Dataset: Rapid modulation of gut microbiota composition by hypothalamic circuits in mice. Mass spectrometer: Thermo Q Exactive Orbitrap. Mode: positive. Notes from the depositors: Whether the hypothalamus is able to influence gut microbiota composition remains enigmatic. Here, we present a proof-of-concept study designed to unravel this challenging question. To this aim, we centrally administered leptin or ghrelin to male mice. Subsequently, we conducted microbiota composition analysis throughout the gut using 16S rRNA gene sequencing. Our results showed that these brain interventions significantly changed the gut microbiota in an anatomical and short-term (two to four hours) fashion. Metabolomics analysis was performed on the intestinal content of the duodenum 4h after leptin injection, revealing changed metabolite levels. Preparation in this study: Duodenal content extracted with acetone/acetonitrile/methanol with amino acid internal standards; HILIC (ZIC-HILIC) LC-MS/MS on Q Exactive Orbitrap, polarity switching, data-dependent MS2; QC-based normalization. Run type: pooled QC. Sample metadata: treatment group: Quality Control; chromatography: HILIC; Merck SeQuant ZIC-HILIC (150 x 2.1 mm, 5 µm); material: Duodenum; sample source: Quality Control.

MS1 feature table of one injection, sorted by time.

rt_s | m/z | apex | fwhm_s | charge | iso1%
259 | 102.0913 | 6.5e5 | 42 | - | -
259 | 158.0997 | 2.8e5 | 13 | - | -
259 | 226.1435 | 1.7e5 | 20 | - | -
259 | 196.1695 | 1.6e5 | 16 | - | -
259 | 261.1079 | 1.3e5 | 16 | - | -
259 | 440.3518 | 6.8e4 | 16 | - | -
259 | 139.1229 | 3.8e4 | 16 | - | -
262 | 160.1695 | 1.1e6 | 16 | - | -
262 | 496.2718 | 4.7e5 | 20 | 1 | 27
262 | 430.3675 | 3.6e5 | 16 | 1 | 26
262 | 514.2833 | 3.5e5 | 16 | 1 | 22
262 | 150.1275 | 3.4e5 | 16 | - | -
262 | 320.1599 | 1.8e5 | 16 | - | -
262 | 219.0973 | 1.8e5 | 13 | - | -
262 | 781.3788 | 1.8e5 | 13 | - | -
262 | 163.1229 | 1.5e5 | 10 | - | -
262 | 661.3179 | 1.4e5 | 20 | 1 | 35
262 | 767.3995 | 1.3e5 | 13 | - | -
262 | 324.2892 | 9.7e4 | 13 | - | -
262 | 177.1385 | 7.1e4 | 13 | - | -
262 | 244.1287 | 5.2e4 | 13 | - | -
262 | 236.2006 | 5.0e4 | 36 | - | -
262 | 417.2338 | 4.7e4 | 16 | - | -
262 | 132.8256 | 4.3e4 | 13 | - | -
265 | 515.3147 | 7.7e5 | 36 | 1 | 30
265 | 102.0661 | 6.8e5 | 19 | - | -
265 | 138.0424 | 6.3e5 | 10 | - | -
265 | 534.3083 | 5.2e5 | 10 | 1 | 27
265 | 108.0681 | 5.2e5 | 48 | - | -
265 | 446.3988 | 4.6e5 | 29 | 1 | 30
265 | 155.1065 | 3.4e5 | 19 | - | -
265 | 372.3465 | 3.1e5 | 16 | 1 | 27
265 | 174.1025 | 2.8e5 | 19 | - | -
265 | 312.1296 | 2.0e5 | 16 | - | -
265 | 173.1073 | 1.7e5 | 36 | - | -
265 | 269.1005 | 1.6e5 | 19 | - | -
265 | 166.0722 | 1.6e5 | 22 | - | -
265 | 121.0397 | 1.5e5 | 16 | - | -
265 | 115.1229 | 1.0e5 | 16 | - | -
265 | 195.1491 | 8.1e4 | 16 | - | -
265 | 92.0020 | 7.8e4 | 19 | - | -
265 | 478.2617 | 7.7e4 | 10 | - | -
265 | 136.1120 | 7.1e4 | 13 | - | -
265 | 93.0447 | 5.0e4 | 176 | - | -
265 | 360.1648 | 3.8e4 | 16 | - | -
268 | 636.3419 | 1.5e6 | 13 | 1 | 32
268 | 650.3211 | 1.2e6 | 19 | 1 | 36
268 | 316.2114 | 7.9e5 | 19 | 1 | 18
268 | 182.1538 | 6.4e5 | 19 | 1 | 14
268 | 102.0913 | 6.4e5 | 42 | - | -
268 | 373.2074 | 3.7e5 | 16 | 1 | 15
268 | 342.2997 | 2.6e5 | 45 | 1 | 26
268 | 272.1851 | 2.5e5 | 16 | - | -
268 | 513.2996 | 2.3e5 | 19 | - | -
268 | 190.1337 | 1.9e5 | 19 | - | -
268 | 357.2125 | 1.4e5 | 23 | - | -
268 | 868.4578 | 1.0e5 | 19 | - | -
268 | 768.5538 | 9.2e4 | 19 | - | -
268 | 180.0877 | 8.1e4 | 13 | - | -
268 | 788.5419 | 7.6e4 | 19 | - | -
268 | 200.1068 | 6.4e4 | 39 | - | -
268 | 345.1764 | 5.1e4 | 26 | - | -
272 | 178.0721 | 1.9e6 | 16 | 1 | 6
272 | 137.0027 | 1.2e6 | 13 | - | -
272 | 100.0756 | 1.1e6 | 36 | - | -
272 | 74.0964 | 8.7e5 | 19 | - | -
272 | 137.0873 | 6.5e5 | 13 | - | -
272 | 60.0446 | 4.2e5 | 49 | - | -
272 | 137.0560 | 3.4e5 | 16 | - | -
272 | 137.0647 | 3.4e5 | 19 | - | -
272 | 634.3265 | 3.3e5 | 13 | 1 | 24
272 | 361.1710 | 2.8e5 | 23 | - | -
272 | 404.1417 | 2.4e5 | 13 | - | -
272 | 83.0398 | 2.2e5 | 52 | - | -
272 | 290.1340 | 2.1e5 | 23 | - | -
272 | 792.5767 | 1.8e5 | 23 | 1 | 61
272 | 160.0617 | 1.7e5 | 13 | - | -
272 | 632.3099 | 1.4e5 | 13 | - | -
272 | 347.1344 | 1.0e5 | 23 | - | -
272 | 573.3552 | 8.4e4 | 23 | - | -
272 | 119.0329 | 8.4e4 | 16 | - | -
272 | 238.1434 | 7.8e4 | 23 | - | -
272 | 61.0408 | 6.8e4 | 23 | - | -
272 | 83.0703 | 5.1e4 | 29 | - | -
272 | 114.0549 | 4.8e4 | 65 | - | -
272 | 110.0544 | 4.2e4 | 52 | - | -
275 | 154.0721 | 6.8e5 | 16 | - | -
275 | 274.0806 | 6.5e5 | 13 | - | -
275 | 272.1600 | 5.9e5 | 16 | - | -
275 | 480.3540 | 4.9e5 | 13 | 1 | 33
275 | 183.0914 | 3.8e5 | 16 | - | -
275 | 110.0348 | 3.4e5 | 16 | - | -
275 | 159.0277 | 3.3e5 | 16 | - | -
275 | 119.0351 | 2.9e5 | 13 | - | -
275 | 883.5540 | 2.8e5 | 13 | 1 | 53
275 | 250.1042 | 2.3e5 | 16 | - | -
275 | 83.0811 | 2.0e5 | 16 | - | -
275 | 136.0378 | 1.4e5 | 16 | - | -
275 | 401.2388 | 1.2e5 | 29 | - | -
275 | 67.0287 | 1.1e5 | 19 | - | -
